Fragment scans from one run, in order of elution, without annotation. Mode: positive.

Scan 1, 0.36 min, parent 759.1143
121.0646=32.5, 122.0674=4.0
138.0909=13.0, 139.0942=2.3
540.0085=2.4, 622.0291=100.0
623.0336=16.6, 624.0385=2.5

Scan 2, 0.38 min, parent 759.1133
121.0644=31.8, 122.0673=5.5
138.0904=12.9, 139.0913=2.0
622.0282=100.0, 623.0305=14.0
631.2142=2.3

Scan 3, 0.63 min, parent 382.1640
84.9592=8.6, 120.9793=3.3
127.0860=5.2, 138.0213=5.6
156.0310=11.9, 174.0451=6.0
184.0273=100.0, 185.0296=6.2
202.0370=97.2, 203.0417=5.2
220.0223=4.0, 220.0481=37.8
221.0515=3.9, 283.0977=16.0
301.1012=4.0

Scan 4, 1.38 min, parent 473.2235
116.0699=18.7, 121.0768=2.6
157.0973=4.0, 161.0698=3.1
166.0477=2.6, 167.0813=4.8
179.0776=2.6, 195.0764=72.4
196.0809=10.2, 213.0874=4.9
223.0704=100.0, 224.0740=17.7
232.1444=4.7, 241.0789=2.7
294.1451=15.0, 295.1439=2.3
322.1403=14.2, 323.1455=2.7

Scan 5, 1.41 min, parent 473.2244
116.0690=14.9, 161.0712=2.7
195.0755=74.9, 196.0778=6.7
213.0856=2.6, 223.0704=100.0
224.0736=11.3, 232.1479=3.8
294.1440=7.2, 322.1421=7.8

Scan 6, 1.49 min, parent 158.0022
103.0550=3.5, 115.0528=23.2
117.0674=19.7, 127.0543=4.8
128.0493=4.0, 143.0734=41.8
144.0803=100.0, 145.0626=4.2
155.0591=15.4

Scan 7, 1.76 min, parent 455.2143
116.0708=13.6, 120.0443=4.5
122.0571=4.4, 166.0500=3.2
167.0797=3.3, 195.0749=69.5
196.0783=7.8, 213.0889=2.6
223.0713=100.0, 224.0724=6.4
225.0732=2.4, 232.1379=3.6
294.1432=10.6, 322.1379=4.3

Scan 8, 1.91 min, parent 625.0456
393.9710=2.4, 455.9862=2.0
475.9928=2.5, 477.9896=4.1
540.0057=10.9, 558.0168=3.3
622.0286=100.0, 623.0312=18.2

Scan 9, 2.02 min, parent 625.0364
393.9712=2.4, 455.9892=2.2
475.9929=2.4, 477.9913=3.9
540.0068=11.1, 558.0176=4.0
622.0286=100.0, 623.0318=16.9

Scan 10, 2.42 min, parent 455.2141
116.0714=14.3, 120.0443=3.0
122.0619=2.6, 133.0753=2.1
184.0624=2.9, 195.0763=57.5
196.0804=6.1, 223.0701=100.0
224.0760=12.4, 225.1201=2.3
232.1447=5.0, 294.1437=10.7
295.1443=2.8, 322.1400=8.6
323.1370=2.0

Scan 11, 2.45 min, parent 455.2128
116.0700=13.9, 122.0605=2.7
166.0487=2.4, 195.0760=73.8
196.0795=5.7, 223.0707=100.0
224.0730=12.5, 225.0758=3.1
294.1452=8.9, 295.1503=2.2
322.1401=5.4

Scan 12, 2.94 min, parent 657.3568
86.0959=11.4, 129.0999=12.6
143.1172=16.7, 157.0970=14.3
171.1112=16.4, 185.0905=21.3
187.1069=100.0, 228.1332=15.4
257.1638=12.9, 271.1399=16.0
274.1393=90.3, 275.1419=16.8
282.1803=15.7, 285.1552=14.6
327.1674=13.4, 356.2261=26.3
369.2112=12.8, 384.2222=18.2
443.2596=17.7, 471.2558=33.8
472.2585=14.2, 657.3527=22.9

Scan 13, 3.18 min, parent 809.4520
173.0911=3.6, 185.1264=5.1
212.1027=4.4, 226.1214=5.8
311.1684=7.5, 315.1669=14.3
316.1668=3.4, 329.1822=12.5
352.2031=4.2, 372.1877=7.0
380.1906=11.8, 381.1970=3.8
429.2111=3.5, 437.2152=4.2
495.2941=3.5, 508.2476=4.6
526.2625=100.0, 527.2670=24.4
528.2646=5.5, 625.3331=6.0
639.3457=3.8, 809.4532=16.0

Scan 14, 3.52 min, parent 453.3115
116.0698=7.7, 120.0790=4.2
140.0656=4.6, 183.1467=4.0
384.2524=100.0, 385.2552=34.9
386.2675=6.8, 453.3103=45.0

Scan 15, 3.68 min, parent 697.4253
86.0990=6.0, 116.0687=5.9
155.0813=31.6, 172.1056=6.6
175.1080=9.3, 189.0838=11.3
226.1551=9.8, 254.1513=25.9
256.1589=6.9, 268.1671=14.4
274.1749=8.4, 311.1724=12.1
410.2381=7.1, 424.2560=6.2
428.2502=100.0, 429.2511=18.1
442.2621=36.9, 443.2633=6.7
495.3200=11.1, 523.3266=15.0
541.3378=16.6, 697.4266=5.5

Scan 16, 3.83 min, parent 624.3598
393.9702=2.6, 455.9890=2.2
475.9955=2.4, 477.9881=4.4
540.0070=10.3, 558.0173=3.8
622.0287=100.0

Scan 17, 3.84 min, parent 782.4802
115.0856=11.2, 173.0902=14.4
229.1280=9.5, 269.1211=13.0
283.1743=22.2, 286.1519=10.7
311.1729=24.4, 329.1820=10.0
340.1979=18.9, 341.2212=9.4
368.1910=29.7, 369.1903=11.5
442.2672=53.6, 443.2690=18.6
481.2758=10.8, 499.2857=34.9
500.2853=12.0, 538.2964=12.3
623.3900=10.0, 651.3844=35.7
764.4627=8.7, 782.4753=100.0

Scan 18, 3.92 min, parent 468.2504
101.0682=2.1, 120.0809=3.7
212.1327=2.3, 225.1422=2.6
271.1382=2.4, 283.1432=2.5
285.1598=26.6, 286.1651=2.6
343.1636=20.5, 344.1729=100.0
345.1782=17.7, 346.1739=4.0
468.2483=8.1

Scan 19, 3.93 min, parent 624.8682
393.9712=2.3, 475.9939=2.2
477.9897=4.2, 540.0064=10.8
558.0175=4.3, 622.0286=100.0
623.0325=16.3

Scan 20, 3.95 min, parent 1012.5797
173.0896=9.5, 271.1424=5.4
339.2070=9.0, 356.2289=7.8
384.2266=15.8, 402.2291=7.0
413.2610=6.7, 441.2454=5.1
480.2557=5.2, 572.3334=6.2
593.3460=10.9, 611.3528=9.5
629.3619=16.8, 668.3811=6.6
739.4497=8.1, 749.4329=8.0
767.4443=19.3, 768.4562=6.5
843.4942=5.5, 994.5667=5.3
1008.6071=5.1, 1012.5789=100.0

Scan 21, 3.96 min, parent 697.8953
70.0448=4.4, 70.0663=12.4
86.0954=5.0, 173.0922=100.0
174.0945=19.1, 186.1214=4.6
197.1620=4.6, 228.1361=5.6
254.1471=5.4, 285.1521=5.9
311.1745=5.7, 329.1836=6.4
339.1995=11.1, 356.2262=9.6
384.2219=7.6, 410.2377=5.7
413.2503=4.6, 441.2454=6.2
443.0804=8.8, 452.2858=4.4
583.3564=10.2, 593.3461=5.0

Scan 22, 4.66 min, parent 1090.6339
155.0809=32.3, 254.1462=34.9
260.1599=26.8, 311.1714=66.0
368.1937=20.1, 382.2447=41.4
410.2407=100.0, 453.2800=29.3
481.2765=70.1, 482.2822=18.7
509.3094=90.7, 510.3139=20.1
570.3266=27.3, 580.3539=19.0
627.3474=19.7, 708.4020=22.9
797.4503=23.0, 813.4688=24.6
863.5132=19.4, 918.5358=20.5
1064.6091=33.9, 1065.6119=21.8

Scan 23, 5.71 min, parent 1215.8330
413.2629=3.7, 435.2495=72.1
436.2504=17.2, 437.2501=5.3
605.3889=3.5, 605.8945=3.6
631.8522=3.2, 632.3515=2.8
805.5196=3.2, 819.5094=52.2
820.5122=85.1, 821.5171=100.0
822.5182=39.7, 823.5055=28.4
824.5092=13.2, 825.5270=74.2
826.5307=45.3, 827.5276=7.8
838.5208=4.0, 839.5208=3.5
1211.7991=5.4, 1212.7968=3.2

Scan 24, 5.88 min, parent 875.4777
875.2825=1.5, 875.3410=1.9
875.4788=100.0

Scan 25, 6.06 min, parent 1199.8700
357.2795=2.1, 413.2663=28.8
414.2699=7.9, 415.2819=100.0
416.2855=25.7, 417.2887=4.2
433.2927=14.0, 434.2969=3.6
807.5753=18.2, 808.5784=9.6
809.5840=2.8

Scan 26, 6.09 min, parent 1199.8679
413.2661=100.0, 414.2691=30.2
415.2813=77.1, 416.2861=18.2
417.2910=2.8, 433.2917=10.5
434.2950=2.9, 805.5593=3.0
807.5751=13.5, 808.5768=5.6

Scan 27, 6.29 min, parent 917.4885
290.0910=4.7, 336.6041=3.6
917.4921=100.0

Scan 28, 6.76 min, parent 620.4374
125.9917=4.4, 289.9443=4.8
290.9265=4.3, 291.9373=5.0
331.9537=12.8, 351.9601=10.3
352.9464=4.6, 353.9554=4.9
371.9655=4.5, 373.9651=4.2
393.9723=27.8, 413.9755=10.4
415.9699=18.8, 416.9599=4.5
455.9858=21.6, 457.9853=5.5
475.9928=20.1, 477.9879=49.9
478.9894=5.5, 540.0063=100.0
541.0081=15.9, 558.0165=34.0

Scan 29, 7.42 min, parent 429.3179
165.0896=4.5, 311.2933=100.0
312.2974=22.4, 429.3184=54.9

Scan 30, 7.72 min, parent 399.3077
117.9574=5.7, 131.9734=5.5
311.2933=100.0, 312.2985=30.0
399.3069=39.3

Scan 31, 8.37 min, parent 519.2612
251.0447=7.9, 307.1072=10.7
363.1739=10.6, 364.1741=4.8
419.2374=3.5, 517.3746=3.0
519.2603=100.0

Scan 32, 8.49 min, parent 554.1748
73.0455=8.0, 199.1316=17.6
207.0322=9.4, 223.0636=59.3
224.0625=20.0, 225.0419=29.2
226.0400=9.3, 227.0355=8.3
266.9998=20.7, 281.0508=18.0
285.0100=25.2, 299.0612=39.8
300.0632=8.7, 301.0703=9.8
311.2973=21.3, 355.0691=54.4
356.0710=17.4, 357.0699=12.1
371.1018=15.4, 550.6277=28.9
551.6341=100.0, 552.6332=18.4

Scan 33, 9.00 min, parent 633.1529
223.0611=2.2, 224.0613=3.3
225.0449=3.5, 227.0398=2.3
281.0471=3.1, 285.0087=3.9
286.0080=3.1, 286.9987=2.4
297.0789=2.2, 299.0636=4.2
300.0721=2.8, 301.0572=3.9
309.2770=2.6, 343.0242=2.2
355.0670=8.0, 356.0705=6.2
357.0674=10.5, 358.0688=6.2
361.0324=3.6, 362.0262=2.7
373.0993=4.4, 633.1515=100.0

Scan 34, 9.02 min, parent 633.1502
149.0439=2.5, 223.0635=7.5
224.0631=4.2, 225.0600=6.1
226.0425=2.9, 227.0423=2.4
266.9994=2.5, 268.9975=3.3
281.0492=3.2, 283.0447=3.1
285.0070=5.9, 287.0091=4.2
299.0610=4.9, 300.0646=2.6
301.0576=6.2, 355.0699=8.4
356.0718=4.3, 357.0685=15.6
358.0687=3.0, 361.0268=4.0
373.0972=2.7, 633.1509=100.0

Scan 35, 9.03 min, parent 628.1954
149.0434=8.2, 207.0315=5.6
223.0628=45.8, 224.0629=11.6
225.0424=20.1, 266.9988=16.8
281.0480=14.9, 285.0091=31.7
286.0107=8.7, 297.0817=8.0
299.0605=33.0, 300.0625=8.3
301.0588=5.9, 341.0168=9.7
355.0693=100.0, 356.0694=32.1
357.0686=21.0, 359.0289=19.4
360.0337=6.1, 371.0999=16.2
373.0925=5.0, 429.0879=7.9

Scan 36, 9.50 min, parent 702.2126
167.0546=6.7, 223.0632=31.6
225.0421=12.2, 267.0004=11.1
281.0499=14.2, 285.0099=23.1
297.0802=14.5, 299.0608=35.3
300.0603=7.4, 301.0607=7.6
341.0160=18.4, 355.0699=100.0
356.0700=32.7, 357.0684=21.5
359.0284=30.1, 360.0288=10.9
371.1012=31.6, 372.1006=8.9
373.0936=7.6, 429.0875=23.1
430.0915=8.7, 445.1185=8.4

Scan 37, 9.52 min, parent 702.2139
149.0443=11.0, 223.0627=54.6
225.0424=18.8, 266.9976=15.4
281.0497=24.4, 285.0079=30.8
286.0104=11.3, 297.0815=13.0
299.0620=50.3, 300.0626=15.3
341.0170=23.3, 342.0182=9.1
355.0697=100.0, 356.0699=42.7
357.0653=20.6, 359.0282=44.7
360.0264=16.1, 371.1017=38.6
372.0988=10.5, 373.0954=9.3
429.0872=21.4, 430.0879=10.2

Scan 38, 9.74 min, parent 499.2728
497.2680=7.9, 497.3793=10.4
499.2733=100.0

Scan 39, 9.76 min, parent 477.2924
80.9475=2.9, 91.0530=3.6
138.9025=3.9, 147.1158=9.0
166.1267=2.8, 171.0123=4.6
184.8899=4.7, 251.0466=8.6
253.0421=100.0, 254.0431=12.3
271.0541=8.2, 307.1137=3.7
309.1040=45.0, 310.1053=6.9
311.1147=7.2, 327.1132=3.6
363.1837=4.3, 365.1667=34.2
366.1711=12.3, 461.2589=5.1
475.3970=3.1

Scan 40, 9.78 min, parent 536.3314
162.9098=6.0, 184.8878=6.2
223.0615=5.8, 253.0423=90.6
254.0444=6.5, 271.0572=7.5
281.2946=29.2, 282.2775=100.0
283.2815=34.1, 299.3061=26.1
309.1038=87.1, 310.1067=18.2
327.1124=8.5, 336.8054=10.4
365.1305=11.3, 365.1666=81.4
366.1753=20.8, 421.2350=17.0
422.2365=7.3, 477.2926=8.3
497.2699=7.0, 499.2732=40.1

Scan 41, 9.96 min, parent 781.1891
149.0445=2.5, 223.0649=4.7
225.0452=2.6, 281.0504=2.8
285.0086=5.2, 286.0076=2.8
299.0634=5.9, 300.0642=3.9
301.0589=4.5, 355.0690=14.1
356.0688=10.8, 357.0679=16.5
358.0688=5.3, 359.0271=5.9
360.0277=4.2, 361.0255=5.0
371.0990=3.6, 372.1025=4.0
373.0979=4.8, 430.0902=2.6
431.0883=4.2, 781.1871=100.0

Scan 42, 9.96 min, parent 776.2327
149.0438=10.4, 223.0626=30.7
225.0417=7.3, 266.9991=6.1
281.0505=17.8, 285.0102=17.1
297.0800=9.1, 299.0614=28.9
300.0624=8.8, 341.0175=17.9
355.0694=100.0, 356.0704=40.7
357.0681=15.6, 359.0286=29.3
360.0272=8.7, 371.1006=35.3
372.1031=10.6, 373.0957=7.7
429.0888=22.5, 430.0904=9.8
431.0841=6.9, 445.1180=10.4

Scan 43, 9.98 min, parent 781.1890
73.0475=3.4, 223.0623=7.2
224.0663=5.3, 225.0563=3.3
281.0513=3.4, 282.0518=3.1
285.0114=4.0, 297.0815=3.1
299.0619=9.6, 300.0642=4.9
301.0600=4.7, 355.0703=14.9
356.0704=11.1, 357.0661=13.4
358.0690=5.9, 359.0292=4.9
360.0287=5.6, 361.0260=7.0
371.1005=5.1, 373.0995=5.6
431.0859=4.9, 781.1879=100.0

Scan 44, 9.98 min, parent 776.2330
149.0432=10.8, 223.0629=33.5
224.0627=7.6, 225.0421=11.7
281.0512=20.7, 285.0087=16.8
297.0831=8.4, 299.0611=41.9
300.0626=8.8, 341.0155=15.0
355.0697=100.0, 356.0701=34.1
357.0659=16.7, 359.0288=31.9
360.0304=8.6, 371.1003=37.3
372.0999=8.5, 373.0950=8.2
429.0878=21.2, 430.0875=10.4
431.0849=9.9, 445.1179=8.1

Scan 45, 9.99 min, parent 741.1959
73.0479=14.4, 147.0647=21.7
149.0444=43.0, 167.0551=22.5
221.0835=24.8, 225.0424=19.8
239.0940=21.6, 281.0520=72.0
282.0476=15.1, 285.0090=13.5
299.0614=100.0, 300.0611=36.6
301.0585=16.8, 341.0172=33.3
342.0156=12.3, 344.9753=16.8
355.0692=21.8, 359.0283=61.4
360.0288=25.5, 361.0299=14.5
415.0365=47.7, 416.0343=12.7

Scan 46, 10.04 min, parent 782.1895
225.0632=9.6, 282.0563=7.8
284.8077=9.1, 299.0603=16.3
355.0721=12.3, 356.0771=9.5
357.0670=18.3, 358.0712=21.6
587.5432=12.9, 782.1923=100.0

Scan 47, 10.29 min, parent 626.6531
190.8975=4.7, 310.3144=3.4
331.9496=3.5, 355.0692=6.2
356.0815=3.2, 393.9717=3.2
394.9744=4.5, 415.9707=3.3
416.9603=3.5, 456.9940=5.3
476.9930=4.8, 477.9944=7.2
478.9832=3.3, 539.9963=3.5
541.0125=18.5, 542.0126=4.7
559.0240=4.3, 560.0260=5.2
622.0342=4.3, 623.0326=100.0
624.0341=68.1, 625.0303=7.5

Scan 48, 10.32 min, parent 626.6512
190.8990=5.9, 274.9397=2.1
285.0107=5.2, 291.9294=2.4
299.0588=3.1, 331.9464=2.3
333.9502=3.6, 355.0714=3.5
395.9708=2.3, 456.9924=4.0
475.9924=2.4, 476.9927=2.9
477.9959=2.6, 539.9984=3.6
541.0117=14.5, 542.0045=4.4
559.0197=5.7, 560.0256=2.8
622.0192=3.9, 623.0323=100.0
624.0328=53.2, 625.0334=9.3

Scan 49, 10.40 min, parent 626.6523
190.9033=5.4, 225.0396=2.7
245.9390=3.5, 289.9456=2.7
355.0682=11.5, 393.9735=3.5
394.9684=5.7, 415.9728=4.4
429.0794=3.6, 456.9906=4.7
477.0008=3.0, 478.9894=6.2
540.0090=3.1, 541.0067=7.9
542.0095=8.7, 558.0233=2.9
559.0226=4.5, 623.0313=100.0
623.1130=2.6, 624.0338=88.6
625.0374=11.7

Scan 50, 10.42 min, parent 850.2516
149.0444=6.8, 167.0555=6.1
223.0631=21.3, 224.0647=6.4
225.0426=6.0, 266.9994=6.6
281.0510=15.5, 285.0098=16.8
297.0814=11.5, 299.0616=36.4
341.0172=12.9, 355.0691=100.0
356.0710=41.8, 357.0683=19.0
359.0286=27.9, 360.0291=7.4
371.1003=36.5, 372.1014=9.9
373.0955=8.1, 429.0883=25.8
430.0902=8.6, 445.1189=13.2

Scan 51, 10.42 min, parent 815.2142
147.0654=10.2, 149.0441=19.8
167.0542=16.2, 221.0837=22.3
225.0422=11.7, 239.0937=20.1
241.0939=6.2, 266.9992=9.3
281.0531=21.0, 285.0093=20.1
286.0082=6.6, 299.0615=36.5
300.0616=11.5, 341.0162=9.2
355.0692=100.0, 356.0683=35.7
357.0664=18.4, 359.0294=11.3
360.0297=7.1, 415.0337=19.8
418.9943=8.4, 429.0909=7.6

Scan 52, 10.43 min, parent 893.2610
147.0653=5.5, 149.0430=7.2
221.0838=8.8, 223.0632=13.6
239.0960=8.6, 266.9973=10.1
281.0484=12.2, 282.0507=7.3
285.0081=6.5, 299.0646=24.1
341.0204=6.1, 355.0678=100.0
356.0692=29.7, 357.0665=23.4
359.0284=33.5, 371.1038=13.5
372.0981=9.6, 415.0334=10.5
429.0901=20.5, 430.0893=14.7
431.0821=6.0, 445.1190=10.2

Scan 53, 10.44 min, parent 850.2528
223.0622=23.9, 225.0436=6.6
281.0518=14.7, 285.0109=17.5
297.0826=10.7, 299.0621=30.3
300.0640=8.5, 341.0163=13.5
342.0172=6.9, 355.0689=100.0
356.0699=38.6, 357.0667=23.1
359.0290=29.7, 360.0294=8.0
371.0999=34.9, 372.1009=11.4
373.0891=10.7, 415.0366=6.9
429.0886=24.8, 430.0898=9.2
431.0898=7.1, 445.1227=11.4

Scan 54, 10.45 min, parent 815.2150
147.0651=15.9, 149.0444=14.1
167.0563=16.2, 221.0862=25.9
225.0408=10.3, 239.0950=24.5
281.0487=19.0, 282.0522=6.8
285.0112=9.3, 299.0612=55.2
300.0619=13.1, 301.0570=7.8
341.0203=8.0, 355.0685=100.0
356.0713=38.7, 357.0665=23.6
359.0275=23.7, 373.0829=6.8
415.0372=14.7, 418.9940=9.6
419.9972=7.9, 429.0872=11.9

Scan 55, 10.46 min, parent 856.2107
190.8999=8.8, 281.0494=10.7
282.0436=8.7, 285.0083=19.4
299.0647=11.4, 300.0564=9.9
355.0676=29.7, 356.0689=31.9
357.0671=23.7, 358.0665=11.7
359.0292=11.4, 360.0273=17.3
361.0269=20.8, 362.0258=9.8
371.0983=9.9, 372.1000=11.5
373.0969=20.2, 374.0942=11.3
429.0915=8.4, 430.0971=12.0
431.0862=10.8, 856.2038=100.0

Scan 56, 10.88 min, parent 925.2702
223.0622=20.2, 266.9995=8.0
281.0507=14.7, 285.0068=12.8
297.0854=13.2, 299.0587=32.8
300.0623=9.0, 341.0201=12.6
355.0688=100.0, 356.0710=46.7
357.0690=21.4, 359.0294=35.5
360.0233=10.3, 371.1006=50.5
372.1006=17.7, 373.0933=14.4
429.0881=40.3, 430.0903=19.3
431.0894=9.6, 445.1205=19.3
446.1225=7.8, 922.0165=9.1

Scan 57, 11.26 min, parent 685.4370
685.2999=1.2, 685.4366=100.0

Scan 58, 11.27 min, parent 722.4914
439.2046=2.1, 495.2644=12.3
496.2702=3.9, 551.3294=16.1
552.3361=5.6, 607.3926=15.7
608.3946=4.7, 663.4530=9.4
664.4600=4.2, 685.4368=100.0
686.4427=29.6, 687.4409=2.5

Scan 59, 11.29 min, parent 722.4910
439.2052=4.5, 495.2655=12.5
496.2715=2.3, 497.2721=2.3
551.3293=14.1, 552.3278=6.0
553.3382=2.0, 607.3916=11.8
608.3935=5.9, 663.4549=9.6
664.4599=3.4, 685.4357=100.0
686.4402=34.6, 687.4547=2.9

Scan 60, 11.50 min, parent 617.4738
125.9903=5.1, 132.9871=3.3
393.9683=6.5, 413.9770=7.2
415.9830=2.8, 455.9837=6.2
475.9880=7.7, 477.9959=11.2
540.0069=27.5, 558.0155=9.9
559.4305=2.7, 559.5175=100.0
560.5200=41.3, 561.5183=5.1
615.5831=11.2

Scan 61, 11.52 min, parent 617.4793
117.9615=3.9, 125.9915=2.7
225.0449=2.6, 329.9570=3.0
331.9583=2.9, 349.9650=3.4
351.9655=3.2, 393.9710=7.4
413.9695=3.6, 415.9680=2.8
455.9945=6.9, 457.9822=4.2
475.9888=4.7, 477.9861=7.1
540.0073=25.6, 558.0253=4.6
559.4087=3.6, 559.5176=100.0
560.5214=31.7, 561.5172=7.8
615.3306=3.0, 615.5769=10.7

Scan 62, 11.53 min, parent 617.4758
287.9530=3.3, 289.9397=3.8
331.9565=4.4, 393.9707=4.8
413.9719=3.0, 415.9773=5.3
455.9908=5.3, 476.0001=5.5
477.9913=11.3, 540.0060=25.5
558.0113=5.1, 559.4558=5.3
559.5187=100.0, 560.5202=42.6
561.5318=8.7, 615.5774=9.5

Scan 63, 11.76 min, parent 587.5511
585.5507=4.4, 587.5497=100.0

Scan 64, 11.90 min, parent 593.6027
107.9670=3.5, 158.9632=5.0
282.2818=6.2, 309.3213=16.6
310.3105=100.0, 311.3152=21.7
312.3127=4.5, 327.3373=26.2
328.3434=4.9, 590.4180=3.9
591.3948=4.2

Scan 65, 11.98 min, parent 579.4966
576.4122=7.0, 577.3842=5.7
579.4971=100.0

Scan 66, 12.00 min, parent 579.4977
90.9757=4.8, 156.9843=4.2
158.9622=4.8, 216.9219=5.0
243.9392=5.7, 576.4159=4.3
577.3768=5.8, 579.4977=100.0

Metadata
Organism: Acinonyx jubatus
Mass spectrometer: maXis
Study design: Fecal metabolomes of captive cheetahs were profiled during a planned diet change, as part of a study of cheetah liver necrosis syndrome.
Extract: 50% methanol
Material: feces
Treatment: diet transition phase 2
Method: C18 UHPLC, maXis Q-TOF, positive mode
Title: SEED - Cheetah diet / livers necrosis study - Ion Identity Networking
